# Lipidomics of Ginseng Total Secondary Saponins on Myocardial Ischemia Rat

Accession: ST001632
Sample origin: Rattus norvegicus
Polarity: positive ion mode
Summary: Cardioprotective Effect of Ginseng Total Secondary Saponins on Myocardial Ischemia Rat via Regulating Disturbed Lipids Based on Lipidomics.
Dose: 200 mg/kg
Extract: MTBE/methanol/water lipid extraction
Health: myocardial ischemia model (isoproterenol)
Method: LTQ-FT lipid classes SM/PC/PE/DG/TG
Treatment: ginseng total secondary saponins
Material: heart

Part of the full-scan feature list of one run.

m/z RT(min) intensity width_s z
440.359 14.69 2.3e4 9 2
896.758 14.69 1.3e4 10 -
809.621 14.70 2.5e4 9 -
895.757 14.73 6.6e4 9 -
782.569 14.73 3.3e4 9 1
760.585 14.73 1.9e4 17 -
810.600 14.76 5.1e4 6 1
786.600 14.76 4.1e4 16 1
868.739 14.76 3.1e4 9 -
869.742 14.76 2.8e4 9 -
758.569 14.76 2.2e4 9 -
920.769 14.78 2.9e5 12 1
894.754 14.78 1.1e5 10 -
818.723 14.83 8.2e4 10 1
946.784 14.84 1.3e5 10 1
792.707 14.84 4.5e4 10 1
844.738 14.86 1.8e5 9 1
896.769 14.87 9.0e5 8 1
870.754 14.87 4.6e5 8 1
973.804 14.87 4.1e4 22 -
448.385 14.87 2.0e4 6 -
917.699 14.89 4.0e4 7 1
897.710 14.89 1.3e4 5 -
901.725 14.90 4.5e4 7 1
891.683 14.90 2.6e4 6 -
896.705 14.90 1.2e4 6 -
893.773 14.92 6.5e4 8 1
972.801 14.92 5.0e4 22 -
998.816 14.92 2.2e4 11 -
758.569 14.95 1.9e4 17 -
690.617 14.98 3.1e4 5 -
680.514 14.99 2.0e4 25 -
948.801 15.02 1.4e5 9 -
812.655 15.02 1.6e4 17 -
783.572 15.04 1.1e4 5 -
832.738 15.05 1.9e4 9 -
858.754 15.09 4.2e4 8 1
884.769 15.09 2.8e4 8 -
918.702 15.09 2.6e4 9 -
898.776 15.10 1.0e5 8 -
943.714 15.10 2.5e4 12 -
896.732 15.10 1.5e4 8 1
922.785 15.12 3.1e5 17 1
901.725 15.12 3.8e4 8 -
927.741 15.12 2.8e4 10 1
448.384 15.12 1.1e4 9 -
944.717 15.15 1.8e4 12 -
1000.832 15.16 2.2e4 8 -
811.604 15.16 1.7e4 15 -
718.537 15.19 1.2e4 7 -
948.800 15.22 1.3e5 12 1
974.817 15.24 3.8e4 17 -
976.822 15.24 1.4e4 6 -
794.722 15.25 4.1e4 7 -
820.738 15.27 2.1e5 9 1
893.699 15.27 6.5e4 14 -
575.503 15.27 2.6e4 7 -
846.754 15.28 4.8e5 10 1
878.728 15.28 4.6e4 15 -
873.736 15.28 2.8e4 10 -
436.385 15.30 3.2e4 8 -
449.393 15.30 3.1e4 9 -
872.842 15.30 2.0e4 6 -
920.718 15.31 2.9e4 11 -
872.769 15.33 1.5e6 9 1
903.740 15.33 7.0e4 12 1
877.724 15.33 6.8e4 12 -
898.851 15.33 1.7e4 7 -
898.785 15.36 1.4e6 9 1
894.702 15.36 5.0e4 15 -
919.714 15.37 5.3e4 16 -
794.723 15.43 1.4e4 4 -
924.801 15.46 2.6e5 19 -
926.806 15.46 5.2e4 21 -
810.601 15.46 2.2e4 8 -
950.817 15.48 1.6e5 8 1
906.259 15.48 2.6e4 7 1
929.756 15.50 3.2e4 18 1
955.772 15.50 2.5e4 5 -
971.746 15.50 1.5e4 5 -
834.754 15.53 5.0e4 10 1
860.769 15.56 8.6e4 8 1
945.730 15.56 2.8e4 18 -
886.785 15.57 6.0e4 9 1
786.601 15.57 1.6e4 18 -
811.604 15.57 1.2e4 8 -
925.804 15.62 1.8e5 19 -
935.819 15.62 5.1e4 8 1
977.836 15.62 2.2e4 21 -
808.738 15.62 1.7e4 10 1
927.809 15.62 1.5e4 13 -
946.733 15.63 1.5e4 17 -
952.832 15.63 1.4e4 4 -
701.493 15.66 1.7e4 19 -
924.760 15.66 1.0e4 5 -
938.819 15.68 1.2e4 6 -
976.832 15.71 2.8e4 21 -
869.698 15.77 3.4e4 14 -
895.715 15.79 6.7e4 14 1
853.724 15.79 5.3e4 10 1
